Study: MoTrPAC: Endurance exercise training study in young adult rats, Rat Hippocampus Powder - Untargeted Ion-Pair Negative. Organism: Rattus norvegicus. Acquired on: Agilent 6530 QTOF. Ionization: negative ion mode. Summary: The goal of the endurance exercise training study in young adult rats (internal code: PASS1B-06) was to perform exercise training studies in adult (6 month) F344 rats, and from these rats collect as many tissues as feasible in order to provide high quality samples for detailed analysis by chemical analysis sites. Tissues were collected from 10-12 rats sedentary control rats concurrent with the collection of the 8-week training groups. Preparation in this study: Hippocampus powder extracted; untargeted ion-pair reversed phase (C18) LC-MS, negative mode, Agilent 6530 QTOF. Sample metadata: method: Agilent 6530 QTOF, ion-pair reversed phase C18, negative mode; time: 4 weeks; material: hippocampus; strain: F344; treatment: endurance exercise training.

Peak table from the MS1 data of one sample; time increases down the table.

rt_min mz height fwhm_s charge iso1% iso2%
14.70 1152.022 1.3e3 8 - - -
14.70 1038.023 1.2e3 8 - - -
14.70 566.232 1.0e3 8 - - -
14.71 1038.421 2.6e3 8 - - -
14.71 728.265 2.4e3 8 - - -
14.71 1182.020 1.6e3 5 - - -
14.71 441.251 1.5e3 5 - - -
14.71 493.337 1.4e3 13 - - -
14.71 823.613 1.3e3 13 - - -
14.71 1156.025 1.3e3 11 - - -
14.71 390.312 1.2e3 6 - - -
14.71 475.333 1.1e3 11 - - -
14.71 1126.016 1.1e3 5 - - -
14.71 587.327 1.0e3 11 - - -
14.71 528.472 9.9e2 5 - - -
14.71 1094.026 9.6e2 8 - - -
14.71 483.119 9.6e2 10 - - -
14.73 783.292 2.6e3 9 1 50 -
14.73 616.247 2.6e3 6 - - -
14.73 1123.399 2.1e3 9 - - -
14.73 667.624 1.9e3 9 1 69 -
14.73 526.315 1.5e3 6 1 46 -
14.73 641.251 1.2e3 6 - - -
14.73 787.610 1.2e3 13 1 65 -
14.73 728.586 1.2e3 13 - - -
14.73 469.028 1.0e3 4 - - -
14.75 1044.172 4.0e3 9 1 42 -
14.75 730.618 3.5e3 13 - - -
14.75 786.262 3.4e3 10 1 41 -
14.75 1129.144 2.9e3 10 - - -
14.75 871.242 2.0e3 5 - - -
14.75 672.250 1.6e3 6 - - -
14.75 495.296 1.3e3 10 - - -
14.75 495.333 1.3e3 12 - - -
14.75 868.266 1.2e3 6 - - -
14.75 1176.034 1.0e3 5 - - -
14.75 761.203 1.0e3 10 - - -
14.76 1188.559 2.8e3 4 1 69 -
14.76 1100.106 1.7e3 4 - - -
14.76 554.297 1.7e3 26 - - -
14.76 727.641 1.6e3 13 - - -
14.76 472.002 1.4e3 13 - - -
14.76 558.294 1.3e3 16 1 57 -
14.76 1042.039 1.2e3 6 - - -
14.76 1146.033 1.0e3 7 - - -
14.76 571.334 9.8e2 6 - - -
14.78 508.276 1.3e3 15 - - -
14.81 494.260 3.3e3 11 - - -
14.81 616.206 2.0e3 6 - - -
14.81 727.591 1.9e3 21 - - -
14.81 667.575 1.9e3 11 - - -
14.81 727.538 1.7e3 10 - - -
14.81 323.167 1.3e3 16 - - -
14.81 785.443 1.3e3 7 - - -
14.81 1123.942 1.0e3 7 - - -
14.81 984.523 8.9e2 4 - - -
14.83 834.987 3.3e3 11 - - -
14.83 730.567 2.9e3 11 1 69 31
14.83 607.239 2.8e3 10 - - -
14.83 396.118 2.7e3 7 - - -
14.83 822.550 2.3e3 11 - - -
14.83 780.158 2.1e3 11 - - -
14.83 799.215 1.8e3 12 - - -
14.83 328.166 1.5e3 9 - - -
14.83 666.047 1.3e3 11 - - -
14.83 586.282 1.3e3 11 - - -
14.83 950.095 1.2e3 10 - - -
14.83 721.363 1.1e3 7 - - -
14.83 824.548 1.0e3 11 - - -
14.83 978.418 1.0e3 11 - - -
14.85 809.540 3.9e3 11 1 62 23
14.85 557.344 3.2e3 6 - - -
14.85 492.128 2.7e3 10 - - -
14.85 658.370 2.7e3 6 - - -
14.85 826.409 2.7e3 10 1 48 -
14.85 953.424 2.6e3 6 1 45 -
14.85 507.236 2.6e3 7 - - -
14.85 651.327 2.4e3 9 - - -
14.85 496.106 2.2e3 10 - - -
14.85 1038.394 1.8e3 7 - - -
14.85 656.783 1.6e3 11 - - -
14.85 664.240 1.5e3 10 - - -
14.85 1013.192 1.5e3 10 - - -
14.85 583.241 1.4e3 7 - - -
14.85 475.293 1.2e3 11 - - -
14.85 1151.940 1.1e3 11 - - -
14.85 592.260 1.0e3 8 - - -
14.85 1177.961 9.7e2 6 - - -
14.85 389.971 9.0e2 11 - - -
14.90 552.288 2.9e3 10 1 35 -
14.90 1004.932 2.8e3 10 - - -
14.90 919.958 2.6e3 11 - - -
14.90 489.154 1.9e3 10 - - -
14.90 579.305 1.9e3 7 - - -
14.90 1174.881 1.5e3 10 - - -
14.90 758.280 1.5e3 9 - - -
14.90 928.227 1.3e3 9 - - -
14.90 835.990 1.2e3 10 - - -
14.90 408.160 1.1e3 9 - - -
14.90 1018.333 1.1e3 7 - - -
14.90 848.389 1.1e3 8 - - -
14.90 1183.137 1.0e3 8 - - -
14.91 872.386 3.9e3 10 1 44 -
14.91 578.293 3.7e3 8 - - -
14.91 750.017 3.6e3 10 - - -
14.91 673.308 2.5e3 9 - - -
14.91 1042.328 2.2e3 9 1 63 -
14.91 843.249 2.0e3 9 - - -
14.91 570.246 2.0e3 5 - - -
14.91 1034.065 2.0e3 11 1 39 -
14.91 994.279 1.8e3 5 1 48 -
14.91 581.279 1.7e3 8 - - -
14.91 1127.300 1.7e3 10 1 45 -
14.93 714.245 3.6e3 12 1 43 -
14.93 892.450 2.9e3 11 1 51 -
14.93 688.235 2.6e3 11 - - -
14.93 957.359 2.4e3 10 1 64 -
14.93 1049.483 2.3e3 11 1 70 -
14.93 1119.036 2.3e3 13 - - -
14.93 552.233 2.1e3 5 - - -
14.93 493.302 1.9e3 11 - - -
14.93 1089.904 1.6e3 4 1 59 -
14.93 411.211 1.5e3 5 - - -
14.93 1071.468 1.4e3 10 - - -
14.93 435.179 1.4e3 4 - - -
14.93 1091.527 1.4e3 6 1 73 -
14.93 977.423 1.4e3 10 - - -
14.93 507.315 1.3e3 5 - - -
14.93 571.811 1.2e3 11 - - -
14.93 1156.436 1.2e3 9 - - -
14.93 468.249 1.0e3 9 - - -
14.93 955.905 1.0e3 5 - - -
14.93 885.189 9.2e2 5 - - -
14.95 864.124 3.5e3 11 1 45 -
14.95 949.095 3.0e3 11 - - -
14.95 558.251 1.4e3 4 - - -
14.95 711.273 1.3e3 11 - - -
14.95 1025.486 1.3e3 10 - - -
14.95 132.914 1.1e3 10 - - -
14.95 1176.497 1.0e3 9 - - -
14.95 474.943 1.0e3 8 - - -
14.95 773.206 8.9e2 9 - - -
14.96 597.261 3.9e3 5 1 34 -
14.96 582.238 3.8e3 4 - - -
14.96 684.298 3.4e3 13 - - -
14.96 755.154 2.6e3 10 1 29 -
14.96 840.126 2.4e3 4 - - -
14.96 1068.534 2.3e3 10 1 37 -
14.96 776.217 1.9e3 9 - - -
14.96 911.696 1.6e3 9 - - -
14.96 1010.067 1.6e3 4 - - -
14.96 969.157 1.5e3 14 - - -
14.96 495.262 1.3e3 5 - - -
14.96 1180.005 1.3e3 5 - - -
14.96 1047.468 1.1e3 10 1 90 -
14.96 1039.958 8.8e2 5 - - -
14.98 691.245 3.6e3 11 - - -
14.98 607.276 3.4e3 10 - - -
15.00 552.329 1.2e3 7 - - -
15.01 523.288 3.0e3 5 - - -
15.01 1030.208 2.3e3 5 1 53 -
15.01 647.321 1.9e3 6 - - -
15.01 495.140 1.7e3 5 - - -
15.01 312.172 1.7e3 6 - - -
15.01 471.264 1.3e3 6 - - -
15.01 621.306 1.3e3 4 - - -
15.01 629.242 1.3e3 6 - - -
15.01 750.072 1.2e3 6 - - -
15.01 558.294 1.1e3 4 - - -
15.03 578.345 3.2e3 6 - - -
15.03 882.533 1.5e3 6 - - -
15.03 731.624 1.5e3 6 1 49 -
15.03 982.021 1.4e3 6 - - -
15.03 985.000 1.2e3 6 - - -
15.03 143.992 1.2e3 6 - - -
15.05 764.224 3.5e3 6 1 28 -
15.05 591.292 3.4e3 6 - - -
15.05 362.238 2.6e3 5 - - -
15.05 389.309 2.6e3 6 - - -
15.05 849.203 2.0e3 6 1 57 -
15.05 1019.158 2.0e3 5 - - -
15.05 934.178 1.8e3 6 - - -
15.05 130.945 1.6e3 6 - - -
15.05 1104.132 1.5e3 5 - - -
15.05 673.294 1.3e3 5 - - -
15.05 475.329 1.3e3 6 - - -
15.05 349.205 1.3e3 5 - - -
15.05 953.039 1.2e3 6 - - -
15.05 457.237 1.1e3 5 - - -
15.05 736.057 1.1e3 5 - - -
15.05 666.299 1.1e3 6 - - -
15.05 836.252 1.0e3 5 - - -
15.05 441.238 9.6e2 6 - - -
15.05 1188.980 9.5e2 5 - - -
15.05 811.597 9.5e2 6 - - -
15.05 806.628 9.3e2 6 - - -
15.05 765.391 9.1e2 6 - - -
15.06 809.600 3.0e3 6 - - -
15.06 679.110 2.8e3 5 1 30 -
15.06 594.134 2.6e3 6 - - -
